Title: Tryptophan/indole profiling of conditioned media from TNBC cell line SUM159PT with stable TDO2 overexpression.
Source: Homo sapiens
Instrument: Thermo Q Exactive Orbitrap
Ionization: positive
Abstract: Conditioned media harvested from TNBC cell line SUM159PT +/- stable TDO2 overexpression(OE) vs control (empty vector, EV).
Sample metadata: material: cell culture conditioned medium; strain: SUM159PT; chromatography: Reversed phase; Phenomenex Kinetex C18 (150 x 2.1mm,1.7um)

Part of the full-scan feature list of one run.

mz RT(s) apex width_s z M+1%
159.000 33 5.4e4 2 - -
103.050 33 6.0e5 2 - -
149.953 33 5.8e5 2 - -
120.981 33 5.5e5 2 - -
77.999 33 5.4e5 2 - -
84.037 33 5.0e5 2 - -
106.992 33 4.9e5 3 - -
139.963 33 4.8e5 2 - -
146.030 33 4.7e5 3 - -
111.541 33 4.3e5 2 - -
70.514 33 4.3e5 2 - -
171.005 33 4.2e5 2 - -
185.023 33 4.1e5 2 - -
165.067 33 3.8e5 2 - -
126.972 33 3.8e5 3 - -
224.011 33 3.8e5 3 - -
222.960 33 3.5e5 2 - -
105.003 33 3.4e5 2 - -
181.988 33 3.3e5 2 - -
99.012 33 3.0e5 3 - -
194.966 33 3.0e5 2 - -
196.016 33 2.8e5 2 - -
112.967 33 2.5e5 3 - -
109.042 33 2.4e5 2 - -
72.009 33 2.4e5 2 - -
72.028 33 2.3e5 2 - -
174.034 33 2.2e5 3 - -
81.014 33 2.1e5 3 - -
248.900 33 2.1e5 2 - -
174.953 33 2.1e5 2 - -
97.008 33 2.0e5 3 - -
153.948 33 2.0e5 2 - -
99.010 33 1.9e5 2 - -
273.948 33 1.9e5 2 - -
119.036 33 1.9e5 2 - -
194.059 33 1.9e5 2 - -
88.981 33 1.8e5 3 - -
182.033 33 1.8e5 2 - -
173.000 33 1.7e5 2 - -
92.541 33 1.6e5 2 - -
177.051 33 1.5e5 2 - -
293.970 33 1.4e5 2 - -
180.044 33 1.3e5 2 - -
106.029 33 1.3e5 2 - -
187.998 33 1.3e5 1 - -
203.976 33 1.3e5 2 - -
86.992 33 1.2e5 2 - -
250.955 33 1.2e5 2 - -
180.062 33 1.1e5 2 - -
245.948 33 1.1e5 2 - -
138.480 33 1.1e5 1 - -
147.516 33 1.1e5 2 - -
101.528 33 1.1e5 3 - -
106.037 33 1.1e5 2 - -
92.043 33 1.1e5 3 - -
236.949 33 1.0e5 2 - -
279.910 33 1.0e5 1 - -
65.011 33 1.0e5 2 - -
109.524 33 9.7e4 2 - -
105.520 33 8.7e4 2 - -
80.988 33 8.5e4 1 - -
166.029 33 7.9e4 2 - -
137.987 34 6.3e5 3 - -
131.118 34 5.6e5 3 - -
192.976 34 5.5e5 2 - -
139.988 34 5.4e5 2 - -
79.519 34 4.6e5 2 - -
259.965 34 4.4e5 2 - -
87.004 34 3.8e5 3 - -
68.993 34 3.7e5 3 - -
91.524 34 3.6e5 2 - -
223.988 34 3.6e5 2 - -
114.964 34 3.6e5 3 - -
104.523 34 3.2e5 2 - -
220.634 34 3.1e5 1 - -
275.938 34 3.1e5 2 - -
194.975 34 3.0e5 3 - -
208.955 34 3.0e5 2 - -
287.888 34 2.7e5 2 - -
167.998 34 2.6e5 3 - -
71.529 34 2.5e5 2 - -
216.950 34 2.5e5 2 - -
72.937 34 2.2e5 2 - -
190.944 34 1.9e5 2 - -
230.889 34 1.8e5 2 - -
168.010 34 1.8e5 1 - -
90.007 34 1.8e5 2 - -
149.940 34 1.7e5 2 - -
153.993 34 1.6e5 3 - -
328.915 34 1.6e5 2 - -
213.982 34 1.6e5 2 - -
213.018 34 1.5e5 2 - -
186.981 34 1.4e5 2 - -
68.982 34 1.4e5 1 - -
218.984 34 1.3e5 2 - -
169.960 34 1.2e5 2 - -
167.963 34 1.2e5 3 - -
185.983 34 1.2e5 1 - -
139.527 34 1.2e5 2 - -
118.942 34 9.2e4 2 - -
171.959 34 9.2e4 2 - -
170.041 34 8.8e4 2 - -
255.944 34 5.4e5 2 - -
257.976 34 4.4e5 2 - -
309.165 34 4.0e5 2 - -
312.942 34 4.0e5 2 - -
295.150 34 1.8e5 2 - -
214.917 34 1.7e5 1 - -
115.087 34 3.9e5 2 - -
266.927 34 3.1e5 1 - -
173.078 34 1.5e5 2 - -
113.035 34 1.4e5 2 - -
213.098 34 1.0e5 1 - -
193.973 35 6.2e5 2 - -
177.996 35 2.0e5 2 - -
265.075 35 1.4e5 2 - -
112.087 35 1.3e5 2 - -
202.228 35 1.0e5 2 - -
168.966 35 4.5e5 2 - -
508.856 35 4.1e5 2 - -
270.977 35 3.8e5 3 - -
259.064 35 3.5e5 3 - -
332.936 35 3.3e5 2 - -
644.831 35 2.9e5 2 - -
304.941 35 2.2e5 2 - -
209.946 35 2.1e5 2 - -
198.957 35 2.1e5 2 - -
401.050 35 1.4e5 2 - -
261.960 35 1.2e5 1 - -
400.923 35 1.1e5 1 - -
168.919 35 1.1e5 1 - -
333.062 35 9.4e4 1 - -
612.881 35 5.8e5 2 1 25
313.035 35 5.5e5 3 - -
628.858 35 5.3e5 2 - -
696.845 35 5.3e5 2 - -
155.079 35 4.4e5 4 - -
680.868 35 4.3e5 2 1 30
764.833 35 3.9e5 2 - -
748.855 35 3.7e5 2 - -
463.025 35 3.2e5 2 - -
576.843 35 3.1e5 2 - -
832.820 35 3.0e5 2 - -
816.843 35 2.9e5 2 - -
712.818 35 2.4e5 2 - -
884.831 35 2.3e5 2 - -
631.866 35 2.1e5 2 - -
780.805 35 1.9e5 2 - -
733.847 35 1.9e5 1 - -
767.841 35 1.9e5 1 - -
70.540 35 1.8e5 1 - -
900.807 35 1.8e5 2 - -
78.094 35 1.7e5 1 - -
691.865 35 1.7e5 1 - -
657.872 35 1.5e5 1 - -
468.910 35 1.5e5 2 - -
848.794 35 1.3e5 2 - -
597.872 35 1.1e5 2 - -
673.847 35 1.1e5 1 - -
652.972 35 1.1e5 1 - -
639.852 35 8.0e4 1 - -
699.854 35 1.5e5 2 - -
732.921 35 1.5e5 1 - -
952.818 35 1.2e5 1 - -
835.828 35 1.1e5 1 - -
974.812 36 5.6e5 2 - -
872.831 36 4.2e5 2 - -
710.850 36 3.9e5 1 - -
676.856 36 3.7e5 2 - -
940.818 36 3.4e5 2 - -
778.837 36 3.0e5 1 - -
531.013 36 2.9e5 2 - -
762.981 36 2.6e5 2 - -
737.358 36 2.5e5 2 - -
703.365 36 2.5e5 2 - -
516.997 36 2.5e5 2 - -
771.351 36 2.5e5 1 - -
449.010 36 2.5e5 2 - -
395.038 36 2.5e5 2 - -
381.023 36 2.3e5 2 - -
404.002 36 2.2e5 2 - -
642.862 36 2.0e5 2 - -
539.977 36 2.0e5 2 - -
608.868 36 1.8e5 2 - -
601.383 36 1.7e5 1 - -
666.988 36 1.6e5 1 - -
471.989 36 1.6e5 2 - -
584.985 36 1.5e5 1 - -
630.941 36 1.5e5 2 - -
720.960 36 1.1e5 1 - -
907.326 36 9.6e4 1 - -
189.160 36 6.2e5 4 - -
627.006 36 4.8e5 2 - -
786.824 36 4.4e5 2 - -
694.994 36 4.2e5 2 - -
730.921 36 3.9e5 1 - -
662.934 36 3.7e5 1 - -
336.015 36 3.6e5 3 - -
594.947 36 3.5e5 1 - -
854.811 36 3.4e5 2 - -
